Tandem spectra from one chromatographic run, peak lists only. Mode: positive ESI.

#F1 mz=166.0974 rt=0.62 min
mz	rel_int
77.0403	240
79.0574	95
91.0565	174
93.0712	107
95.0504	255
102.0496	49
103.0570	999
104.0597	139
105.0492	173
107.0533	49
118.0631	22
119.0743	38
120.0845	937
120.9687	24
121.0866	83

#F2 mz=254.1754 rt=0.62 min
mz	rel_int
70.0639	44
98.0620	88
99.0652	47
111.0713	40
120.0801	38
122.0955	79
125.0778	188
153.0693	78
154.0855	51
166.1376	75
167.1209	458
168.1175	54
192.1105	56
193.1170	49
194.1341	100
195.1151	999
196.1178	182
197.1254	78
209.1333	34
237.1399	37

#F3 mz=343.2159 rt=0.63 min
mz	rel_int
70.0670	188
86.0874	80
127.0869	75
130.0527	142
138.0934	59
147.0773	170
158.0615	75
166.0860	80
169.1391	49
170.1436	52
179.1302	59
182.0853	93
195.0903	85
213.0877	54
227.0995	54
229.0922	75
230.1256	49
231.1032	54
240.1727	75
243.8513	59
244.1302	999
245.1395	90
246.1359	59
281.1060	52
289.0696	80
314.1925	75
327.1927	62

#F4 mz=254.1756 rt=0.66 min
mz	rel_int
98.0633	118
108.0823	35
114.0941	42
116.0770	42
125.0759	38
140.0024	36
143.0657	49
150.1030	35
166.1353	57
167.1223	224
177.1141	45
194.1279	245
195.1148	999
196.1144	122
197.0717	45
199.1080	76
229.1404	42

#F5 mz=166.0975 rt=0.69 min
mz	rel_int
77.0412	139
79.0566	31
91.0562	116
93.0719	130
95.0513	123
96.0542	20
102.0474	24
103.0569	999
104.0602	123
105.0484	112
107.0485	22
118.0711	28
119.0764	53
120.0844	831
121.0870	117

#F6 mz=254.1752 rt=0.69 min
mz	rel_int
70.0692	52
98.0619	39
110.0792	47
119.0694	52
125.0766	97
126.0829	38
154.0807	55
167.1216	235
168.1292	79
178.1504	38
192.1192	38
194.1387	88
195.1154	999
196.1171	281
209.1792	38

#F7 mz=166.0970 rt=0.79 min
mz	rel_int
77.0415	245
79.0522	102
84.9615	30
91.0556	54
92.0596	44
95.0521	226
102.0449	54
103.0560	999
104.0576	111
105.0444	276
106.0509	36
118.0658	50
119.0737	78
119.9584	27
120.0838	648
121.0955	69

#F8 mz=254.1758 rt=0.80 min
mz	rel_int
98.0641	43
125.0780	85
154.0773	28
163.1255	24
165.0629	25
167.1181	152
168.1262	50
170.0270	23
177.1053	30
194.1329	44
195.1145	999
196.1208	130
197.1238	23
220.1131	23
234.9558	22
237.1395	26

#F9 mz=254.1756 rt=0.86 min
mz	rel_int
70.0678	60
84.0767	21
86.0992	27
98.0598	22
122.0958	42
125.0755	186
126.0757	24
130.1080	23
154.0801	40
154.1672	23
167.1199	135
178.0312	22
193.1010	21
194.1351	63
195.1153	999
196.1184	208
197.1251	22
237.1299	39

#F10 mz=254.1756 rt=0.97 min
mz	rel_int
72.0786	52
93.0467	67
98.0664	63
116.0767	40
122.0926	90
125.0734	243
126.0755	77
167.1158	279
179.0871	57
195.1150	999
196.1145	59
199.9268	67
220.1224	50
237.1393	42

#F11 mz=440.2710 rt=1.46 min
mz	rel_int
133.0615	73
138.0556	57
147.0777	136
169.1387	168
200.1341	68
227.1056	111
230.1191	100
244.1306	999
246.1353	52
281.0732	100
302.9510	90
325.1544	65
335.0904	54
343.1894	98

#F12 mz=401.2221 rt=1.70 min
mz	rel_int
70.0691	197
102.0609	109
110.0724	62
117.0609	78
127.0909	103
128.0874	87
148.0630	328
155.0852	368
156.1041	109
159.0886	78
160.1032	103
161.0886	140
169.1388	75
173.0908	69
188.0734	181
197.1340	75
198.1375	75
205.0870	219
206.0931	84
225.1822	91
259.0707	81
270.1433	72
272.1746	78
301.2673	66
302.1365	999
303.1311	194
312.1097	66
354.0188	91

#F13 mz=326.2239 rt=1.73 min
mz	rel_int
68.0461	63
70.0683	189
86.0953	102
98.0620	42
110.0801	38
116.0681	52
117.0748	63
144.0662	57
146.0236	77
149.0739	50
151.0807	31
163.0118	36
166.0367	41
168.1128	33
180.0441	38
183.1514	185
184.1207	50
190.0312	41
211.1515	38
212.1057	33
213.1267	999
214.1268	118
224.1221	38
238.1126	38
246.1259	44
283.1400	36
312.0608	30
314.1134	38

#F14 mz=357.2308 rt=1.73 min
mz	rel_int
86.0964	64
125.0020	53
130.0583	95
140.0853	64
142.1143	53
143.1267	47
146.0698	55
147.0775	234
148.0752	39
165.1017	66
183.1447	45
185.1641	41
199.1260	60
205.0881	45
208.1022	74
209.1333	56
211.1568	45
225.0964	55
227.1023	216
228.1669	70
244.1302	999
245.1428	47
247.1421	41
254.1905	41
256.1147	51
263.1393	47
285.1061	51
339.2139	66

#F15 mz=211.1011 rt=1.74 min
mz	rel_int
70.0693	105
110.0743	472
144.0356	143
154.0770	178
166.0695	116
167.0731	116
168.0704	999
169.0702	260
170.0605	174
182.0902	105
183.0946	542
186.0805	120
196.0662	736
197.0716	143
198.0775	143
200.0625	93

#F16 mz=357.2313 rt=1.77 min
mz	rel_int
70.0685	104
84.0443	24
86.0991	60
101.0723	35
115.0901	21
130.0539	53
131.0475	27
141.1054	20
143.0731	36
147.0800	217
148.0779	32
149.0659	21
163.0848	25
177.1053	21
182.0850	35
183.1498	90
184.1550	25
185.1669	97
193.0920	21
199.1077	26
213.1737	22
224.0931	23
227.1054	170
235.1219	22
244.1309	999
245.1324	120
246.1299	33
330.1966	21

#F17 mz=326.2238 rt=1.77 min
mz	rel_int
70.0679	225
84.0884	30
86.0953	47
116.0700	30
146.0234	40
147.1191	36
154.9992	32
157.1091	27
172.0525	31
181.0801	32
183.1181	38
186.0802	31
190.0397	24
192.0572	24
211.1423	25
213.1243	999
214.0001	25
214.1263	208
215.1205	30
256.1450	28
268.3027	61
291.1427	22
293.1690	43

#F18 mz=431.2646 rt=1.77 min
mz	rel_int
70.0692	54
74.0672	61
86.0991	183
142.1246	75
144.0880	93
146.0650	347
148.0638	48
157.1331	52
158.1174	46
159.0921	115
181.0973	59
185.0964	52
187.1473	183
188.0731	999
189.0816	86
197.1313	63
199.1071	132
205.1032	98
210.0742	71
215.1457	68
217.1198	976
218.1260	86
235.0974	139
244.1255	61
245.1166	103
256.1294	58
318.1719	51
332.1483	131

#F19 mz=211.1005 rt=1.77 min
mz	rel_int
83.0629	53
93.0468	53
95.0743	35
98.0618	29
110.0733	157
115.0559	35
127.0867	48
138.1306	36
145.9079	35
153.0532	38
155.1579	53
167.0729	53
168.0721	999
169.0720	106
182.1797	62
183.0914	298
184.0914	61
192.0660	54
194.0764	32
196.0638	416
197.0709	156
198.0748	35

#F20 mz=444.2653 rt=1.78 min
mz	rel_int
70.0600	70
129.0704	55
130.0666	57
140.0726	389
140.1379	82
146.0619	86
147.0772	172
169.1364	68
177.0629	77
182.1022	60
184.1184	95
185.0962	187
185.1622	145
188.0727	117
197.1340	84
202.1169	150
212.1075	215
213.0886	215
215.1416	999
216.1426	172
217.1207	62
230.1163	709
231.1207	141
236.1394	60
244.1263	126
245.1352	79
298.1621	88
309.1622	60

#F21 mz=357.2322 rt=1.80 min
mz	rel_int
70.0684	128
84.0475	42
86.0975	115
99.0675	20
115.0901	29
126.0541	22
129.1041	25
130.0506	59
147.0783	289
148.0802	52
183.1511	146
185.1717	24
193.0300	22
209.0901	34
227.1061	117
228.1088	57
244.1315	999
245.1324	84
246.1455	31
247.1319	42
351.8156	28

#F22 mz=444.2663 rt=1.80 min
mz	rel_int
70.0691	50
86.1002	65
101.0709	63
130.0497	53
140.0730	200
147.0745	89
168.0689	56
169.1360	74
173.1243	42
175.1176	50
184.1085	190
185.0955	86
185.1689	138
187.1512	53
188.0739	116
195.0810	63
202.1236	143
212.1069	70
213.0876	164
215.1419	886
216.1466	65
217.1270	45
226.1232	66
230.1167	999
231.1187	133
232.1116	58
244.1315	180
267.1138	40

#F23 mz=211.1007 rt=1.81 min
mz	rel_int
70.0691	33
72.0462	34
77.0309	39
84.0825	37
91.0594	30
96.0463	26
138.1006	24
141.0599	34
148.0560	38
153.0611	27
154.0721	36
155.0626	25
157.0772	27
166.0611	24
167.0827	43
168.0713	999
169.0743	80
179.0701	22
182.0910	67
183.0938	391
184.0977	53
185.0730	21
193.0743	34
194.1208	36
196.0648	600
197.0713	116

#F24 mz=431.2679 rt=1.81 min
mz	rel_int
86.0979	286
112.0472	72
136.0634	76
142.1235	141
144.0812	139
146.0582	197
147.0760	112
158.1102	85
159.0937	148
169.1388	132
171.1091	76
181.1059	107
187.1512	161
188.0737	999
201.0822	110
205.0985	125
207.0550	132
215.1365	141
217.1218	863
218.1270	105
223.1495	74
227.0895	72
235.0924	74
236.0807	83
244.1346	83
274.1389	80
318.1724	116
332.1382	87

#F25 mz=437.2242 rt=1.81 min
mz	rel_int
70.0613	64
84.0825	60
120.0798	64
136.0781	672
137.0806	128
141.1054	56
146.0655	74
148.0638	56
152.1242	56
154.0484	52
167.0893	68
188.0748	130
189.0823	92
203.1048	999
204.1032	52
205.0969	70
207.1122	445
209.0869	72
212.0651	54
229.1649	74
241.0819	58
251.1405	58
270.1223	62
290.1647	58
294.0537	76
298.9486	74
332.1336	56
343.1188	60

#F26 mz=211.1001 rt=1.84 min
mz	rel_int
92.0536	22
96.0151	22
140.0475	24
141.0601	25
156.0724	23
168.0713	999
169.0822	63
182.0865	31
183.0932	394
184.0970	61
193.0745	21
196.0659	348
197.0672	97

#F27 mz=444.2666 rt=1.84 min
mz	rel_int
70.0680	52
86.0975	44
133.0632	47
136.0709	25
146.0566	36
147.0740	46
169.1351	27
173.1323	63
184.1093	23
185.1678	121
188.0742	107
198.1221	21
203.0910	27
205.1004	41
212.1024	33
213.0916	211
215.1431	148
226.1236	24
227.1052	26
230.1164	999
231.1211	44
233.0645	35
244.1329	173
329.1900	21
331.1637	32
332.1572	25
442.2470	31

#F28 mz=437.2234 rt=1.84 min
mz	rel_int
70.0692	43
82.0380	43
118.0769	40
136.0773	495
137.0765	47
150.0794	46
154.0960	35
158.0053	35
169.1264	37
170.0603	43
177.0716	47
185.0955	38
186.0978	50
188.0717	75
197.1252	63
199.1108	55
203.1060	999
204.1052	71
205.1012	56
207.1170	140
213.1433	46
214.1308	37
223.1212	35
227.0609	43
229.1444	44
244.1239	41
326.2017	52
367.8472	57

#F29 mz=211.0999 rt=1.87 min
mz	rel_int
70.0674	29
108.0821	21
117.0646	30
141.0610	35
154.0730	34
166.0609	24
168.0698	999
169.0755	163
181.0747	63
182.0851	88
183.0913	418
184.1002	56
193.0772	28
195.0567	33
196.0648	369
196.8817	26
197.0704	102

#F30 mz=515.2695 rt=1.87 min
mz	rel_int
70.0650	92
98.0239	39
102.0590	35
110.0724	57
130.0497	30
141.1033	60
148.0648	77
155.0842	129
159.0792	51
169.1031	118
173.0950	72
186.1263	250
203.0572	34
205.0822	110
215.1331	39
217.1161	31
221.0975	33
226.1299	30
229.1176	49
231.0930	31
234.1357	34
243.1346	34
244.1345	59
245.1264	56
302.1374	999
303.1323	123
385.2129	33
415.2080	34

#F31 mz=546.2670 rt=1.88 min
mz	rel_int
74.0617	100
84.0825	100
85.0496	103
119.0859	103
147.0726	100
157.1005	165
173.0918	114
185.0944	477
186.0901	173
187.1117	148
191.0426	106
195.0779	100
213.0901	167
215.1410	893
224.0930	100
230.1143	644
235.0975	430
244.1280	123
296.1439	103
313.1580	159
314.1407	148
316.1901	234
331.1664	142
332.1449	999
333.1486	201
344.1229	103
429.7231	123
443.9368	120

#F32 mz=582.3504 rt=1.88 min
mz	rel_int
84.0835	162
129.1053	999
130.1058	52
183.1529	35
195.0776	113
212.1096	85
215.1412	985
216.1462	125
226.1640	44
229.1495	35
239.1493	76
240.1340	496
241.1385	94
250.1219	92
267.1485	38
273.1371	37
325.2313	85
343.2344	221
344.2416	48
351.1629	207
352.1622	40
368.1953	174
370.2033	41
437.2497	77
465.2467	151
466.2614	41
484.2473	50
536.3166	51

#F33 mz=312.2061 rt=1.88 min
mz	rel_int
96.0899	65
110.0744	127
116.0699	83
117.0746	57
120.0868	143
127.0866	91
136.0633	75
144.0658	55
152.0612	91
155.1260	70
166.0938	81
169.1347	250
171.1507	75
188.0153	55
197.1384	52
213.1235	999
214.1338	114
221.1070	60
223.1494	70
232.1503	57
235.1217	52
254.1391	49
259.0911	68
286.1396	55
301.0791	70
301.1565	94

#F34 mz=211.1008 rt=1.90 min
mz	rel_int
168.0709	999
169.0725	155
181.0782	24
182.0851	31
183.0938	350
184.0984	33
196.0660	313
197.0701	96

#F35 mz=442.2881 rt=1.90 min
mz	rel_int
70.0683	63
86.0989	100
133.0636	53
147.0795	77
173.1306	41
185.1682	120
213.0909	205
227.1046	23
230.1172	999
231.1173	82
233.0720	20
244.1313	190

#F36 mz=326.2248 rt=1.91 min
mz	rel_int
70.0637	42
84.0474	34
86.0990	61
98.0580	45
116.0734	106
133.0835	43
146.0309	40
147.1111	33
155.1541	46
165.1586	40
166.0946	34
167.0644	33
167.1221	37
172.0426	64
175.1105	33
183.1528	143
185.1075	40
190.0346	36
191.0799	39
195.0808	37
208.1108	41
211.1515	61
213.1259	999
214.1270	75
235.0336	37
245.1163	45
298.1112	45
324.1779	41

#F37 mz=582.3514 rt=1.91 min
mz	rel_int
84.0474	99
116.0767	95
129.1035	999
147.0802	97
156.0800	77
180.0778	169
187.0725	74
195.0860	171
212.1055	79
214.0930	81
215.1402	835
216.1479	81
223.0888	144
240.1300	513
241.1383	117
244.1305	185
251.1301	74
254.1491	77
326.2124	142
343.2383	103
344.2361	90
351.1734	326
368.1896	274
464.9963	92
465.2596	155
480.1542	77
499.5930	77
564.3065	214

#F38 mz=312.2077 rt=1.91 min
mz	rel_int
66.0420	32
70.0632	43
72.0813	76
98.0617	84
99.0614	43
116.0763	248
120.0797	52
130.0859	39
133.0614	27
144.0810	29
164.0791	28
169.1386	80
178.0564	31
181.0713	33
185.1595	43
187.0725	43
194.1028	59
197.0442	39
197.1297	86
213.1258	999
214.1288	167
235.1313	47
257.1453	36
259.1422	28
266.1039	44
270.0277	27
277.1013	27
284.0945	40

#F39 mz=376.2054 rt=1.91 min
mz	rel_int
70.0681	138
87.1013	95
98.0617	92
102.0654	97
125.0728	218
153.1053	356
166.0561	87
181.0977	500
182.0645	108
183.0816	154
192.1053	90
197.1337	90
199.1197	87
200.0826	164
217.0862	90
218.0916	113
220.1506	210
227.1399	156
228.1516	90
229.1583	602
233.1340	177
239.1444	999
249.0939	82
267.1471	92
294.1859	384
312.1938	809
313.1936	259
331.1296	95

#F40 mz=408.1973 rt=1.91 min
mz	rel_int
91.0532	162
98.0680	55
112.0943	46
121.0945	29
136.0767	168
156.1039	29
162.0606	59
166.0901	61
181.0970	40
198.1552	35
206.1294	45
211.1469	52
213.1304	99
214.1397	65
217.0784	31
217.1441	37
226.1268	39
233.0970	55
235.1017	44
244.1427	35
245.1156	999
246.1252	33
247.1143	33
256.1242	29
274.1596	31
276.1261	33
340.1378	30
383.1859	36

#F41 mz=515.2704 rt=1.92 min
mz	rel_int
86.0990	139
112.0470	70
127.0865	119
154.0798	65
155.0815	434
163.1090	100
167.0809	63
169.1046	65
173.0989	80
186.1245	360
187.1076	163
203.1116	104
205.0889	198
207.1006	72
216.1216	63
230.1249	130
244.1383	237
245.1194	106
270.1146	74
284.1274	148
285.1268	80
295.2130	96
302.1364	999
303.1459	109
312.2063	115
324.1665	65
420.2100	72
467.1704	74

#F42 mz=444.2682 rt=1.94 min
mz	rel_int
70.0679	107
86.0990	176
116.0752	25
130.0526	101
133.0652	40
147.0779	295
148.0869	25
169.1346	111
173.1303	194
174.1355	22
185.1681	112
197.1304	54
201.1281	50
203.1055	24
213.0918	178
213.1557	77
214.0993	20
226.1228	27
227.1071	154
230.1179	965
231.1142	82
233.0775	21
244.1320	999
245.1346	100
246.1418	28

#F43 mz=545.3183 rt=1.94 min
mz	rel_int
119.0829	282
167.1140	31
171.1142	62
181.0991	49
195.0774	68
199.1080	108
200.1116	50
202.1189	53
212.1069	63
213.0866	183
214.0869	42
215.1428	999
216.1424	100
230.1162	920
231.1147	61
232.1212	30
252.1015	73
253.0854	63
270.1132	40
295.1380	34
297.1458	30
298.1762	60
314.1482	31
316.1913	289
317.1854	30
331.1660	187
332.1582	33
409.2083	37

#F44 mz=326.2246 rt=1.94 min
mz	rel_int
70.0669	112
86.0990	78
98.0681	27
116.0733	148
129.1065	30
146.0284	57
159.0805	27
167.1566	32
170.0601	27
172.0471	64
179.0415	38
180.0608	28
183.1530	32
184.1549	28
190.0308	65
203.1390	32
205.1059	30
211.1476	62
213.1264	999
214.1322	177
215.1464	36
217.1161	28
221.1354	31
254.1696	32
266.1873	50
276.0945	52
310.2388	47
321.1954	39

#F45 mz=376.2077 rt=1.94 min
mz	rel_int
86.0990	154
116.0768	96
120.0588	88
125.0746	272
135.0970	156
136.0782	189
148.0425	88
153.1031	428
154.0799	91
165.1014	91
168.0876	88
181.1041	267
199.1795	128
211.1445	166
220.1508	113
221.1354	98
229.1580	798
230.1550	111
231.1511	164
238.0916	86
239.1456	574
253.9969	106
267.1328	86
294.1835	171
312.1929	999
313.2018	111
341.1663	88
358.1722	86

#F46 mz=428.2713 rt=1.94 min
mz	rel_int
70.0691	40
84.0474	42
86.1008	37
116.0699	35
130.0566	88
139.1361	22
147.0791	262
148.0779	45
149.0814	21
152.1398	23
155.0844	21
157.1342	110
183.1483	39
187.1075	22
197.1339	21
198.1326	30
211.1425	29
217.1204	75
227.1035	141
228.1087	29
231.0445	28
244.1323	999
245.1354	86
314.1777	75
375.1933	23

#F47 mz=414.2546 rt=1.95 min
mz	rel_int
70.0676	140
73.0886	30
86.1012	47
127.0866	32
129.1065	66
130.0499	199
143.1212	193
147.0788	416
155.0784	61
169.0973	49
171.1146	46
185.0642	30
187.1075	32
198.1464	34
203.1040	44
213.1259	621
214.1263	115
215.0829	37
215.1484	34
227.1055	178
241.1510	32
244.1318	999
245.1345	74
246.1354	33
252.1313	30
262.1471	31
325.9364	37
374.1816	33

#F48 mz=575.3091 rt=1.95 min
mz	rel_int
70.0705	117
98.0555	103
129.0630	114
180.1121	101
188.1202	133
189.1444	93
195.1192	144
215.1390	220
216.1019	240
217.1385	942
226.1157	329
228.1376	95
230.1178	171
234.1170	142
243.1347	120
244.1306	147
245.1307	305
246.1354	120
285.1593	95
298.1115	120
313.1504	207
323.1774	177
331.1643	422
333.1564	152
372.1840	188
428.2145	999
429.2152	272
522.2545	106

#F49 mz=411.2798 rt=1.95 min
mz	rel_int
70.0677	140
72.0815	73
85.0437	57
101.0782	105
130.0497	164
136.0908	63
143.1188	101
147.0784	451
171.1521	170
188.0791	97
198.1195	69
199.1476	127
208.1477	57
211.1007	71
213.1255	999
214.1306	271
224.1789	53
227.0990	121
227.1659	55
229.1423	77
244.0379	57
244.1316	928
245.1150	75
246.1254	81
262.1368	61
268.1355	57
278.1530	73
288.1269	57

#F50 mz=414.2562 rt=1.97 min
mz	rel_int
70.0679	100
86.0996	56
115.0900	32
116.0719	21
130.0547	96
143.1207	120
147.0784	406
199.1367	26
213.1262	294
226.1206	33
227.1023	193
228.1046	20
229.1528	20
244.1323	999
245.1341	88

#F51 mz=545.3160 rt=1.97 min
mz	rel_int
139.0760	67
140.0699	67
147.0829	62
153.1116	57
167.0776	65
195.0793	148
199.1165	77
203.0680	149
213.0889	118
215.1440	692
216.1447	171
217.0859	84
227.1086	136
230.1167	999
231.1147	138
244.1322	317
267.1032	86
270.1536	59
278.1635	60
279.1318	74
285.1681	89
298.1741	183
313.1532	91
316.1838	213
331.1672	270
345.1960	94
373.1219	82
506.2543	60

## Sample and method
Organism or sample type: Pseudomonas aeruginosa
MS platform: microTOF LC
Sample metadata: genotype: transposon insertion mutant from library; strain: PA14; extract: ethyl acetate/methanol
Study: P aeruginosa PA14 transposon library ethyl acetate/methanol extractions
